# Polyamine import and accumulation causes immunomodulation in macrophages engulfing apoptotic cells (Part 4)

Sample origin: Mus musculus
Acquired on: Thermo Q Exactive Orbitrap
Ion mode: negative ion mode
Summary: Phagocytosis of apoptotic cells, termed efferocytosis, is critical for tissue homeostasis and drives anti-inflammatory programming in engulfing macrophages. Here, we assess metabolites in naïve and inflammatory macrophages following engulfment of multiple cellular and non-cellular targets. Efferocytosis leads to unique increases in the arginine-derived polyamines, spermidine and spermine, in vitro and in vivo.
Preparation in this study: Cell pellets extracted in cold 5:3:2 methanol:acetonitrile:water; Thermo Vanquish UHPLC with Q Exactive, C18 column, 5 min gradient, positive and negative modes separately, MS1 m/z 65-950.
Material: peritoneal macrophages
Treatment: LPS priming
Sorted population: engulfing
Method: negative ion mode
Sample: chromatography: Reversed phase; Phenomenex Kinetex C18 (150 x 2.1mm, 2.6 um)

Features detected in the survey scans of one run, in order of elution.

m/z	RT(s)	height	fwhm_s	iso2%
534.408	139	1.2e4	31	-
199.169	139	1.2e5	2	-
443.241	139	5.1e4	22	-
89.994	139	1.3e4	20	-
162.017	139	7.1e3	14	-
299.259	140	3.6e4	2	-
133.027	140	1.4e4	17	-
112.026	140	9.0e3	16	-
190.061	140	7.6e3	10	-
297.243	140	2.9e4	2	-
417.340	140	1.0e4	10	-
179.020	140	9.1e3	15	-
122.030	140	7.8e3	8	-
196.983	140	7.4e3	3	-
96.027	140	6.3e3	4	-
145.027	141	6.3e3	10	-
139.025	142	1.5e4	29	-
225.185	142	1.8e4	2	-
91.012	142	1.1e4	17	-
84.950	142	1.4e4	27	-
174.933	142	8.4e3	2	-
533.405	143	3.0e4	47	-
159.999	143	1.3e4	12	-
819.593	143	7.8e3	3	-
391.305	143	2.8e4	30	-
239.059	143	1.9e4	2	-
125.009	143	1.0e4	15	-
202.036	144	1.1e4	16	-
97.027	144	7.3e3	20	-
118.023	144	1.1e4	12	-
107.031	145	2.2e4	5	-
108.046	145	1.9e4	4	-
253.120	145	7.9e3	2	-
202.109	145	1.1e4	8	-
129.019	145	7.5e3	3	-
187.097	146	3.5e4	2	-
213.185	146	3.0e4	2	-
160.934	146	1.7e4	38	-
114.008	146	1.6e4	15	-
172.025	146	1.4e4	23	-
168.030	146	1.2e4	11	-
182.056	146	8.3e3	3	-
182.949	146	1.2e4	10	-
844.606	146	1.1e4	8	-
213.052	146	9.4e3	17	-
83.021	147	2.3e4	7	-
277.217	147	4.3e4	2	-
152.009	147	1.5e4	27	-
118.014	147	1.4e4	4	-
128.011	147	1.2e4	12	-
162.085	147	1.1e4	7	-
267.111	147	1.1e4	8	-
153.041	147	1.1e4	5	-
229.120	147	1.0e4	4	-
242.115	148	1.1e4	2	-
208.062	148	1.1e4	16	-
171.101	148	4.4e4	2	-
134.046	148	3.0e4	12	-
145.998	148	1.8e4	16	-
190.061	148	1.6e4	32	-
209.057	148	1.5e4	14	-
92.012	148	1.5e4	20	-
242.104	148	1.2e4	3	-
280.131	148	1.2e4	2	-
259.094	148	1.1e4	5	-
253.095	148	1.1e4	5	-
819.594	148	1.0e4	2	-
137.890	148	9.0e3	3	-
118.023	148	1.2e4	11	-
76.002	148	9.6e3	2	-
178.025	148	8.4e3	4	-
153.867	148	8.1e3	4	-
195.067	149	1.2e4	4	-
122.046	149	1.1e4	2	-
201.097	149	1.0e4	7	-
99.006	149	1.0e4	8	-
257.079	150	9.9e3	2	-
122.011	150	9.2e3	21	-
153.991	150	9.1e3	4	-
202.036	150	9.1e3	3	-
82.953	150	4.0e4	38	-
81.008	151	1.0e4	20	-
159.041	151	9.9e3	4	-
70.011	151	1.1e4	12	-
271.095	151	9.8e3	5	-
201.052	151	9.8e3	4	-
122.023	151	8.1e3	4	-
106.051	152	1.3e4	9	-
235.073	152	1.1e4	4	-
145.027	152	9.4e3	2	-
147.074	152	9.4e3	3	-
152.082	152	1.6e4	35	-
182.949	152	1.1e4	6	-
185.070	152	1.0e4	10	-
265.095	152	9.2e3	6	-
106.070	153	1.5e4	26	-
239.068	153	1.3e4	12	-
305.126	153	1.3e4	20	-
830.590	153	1.2e4	19	-
132.006	153	9.6e3	4	-
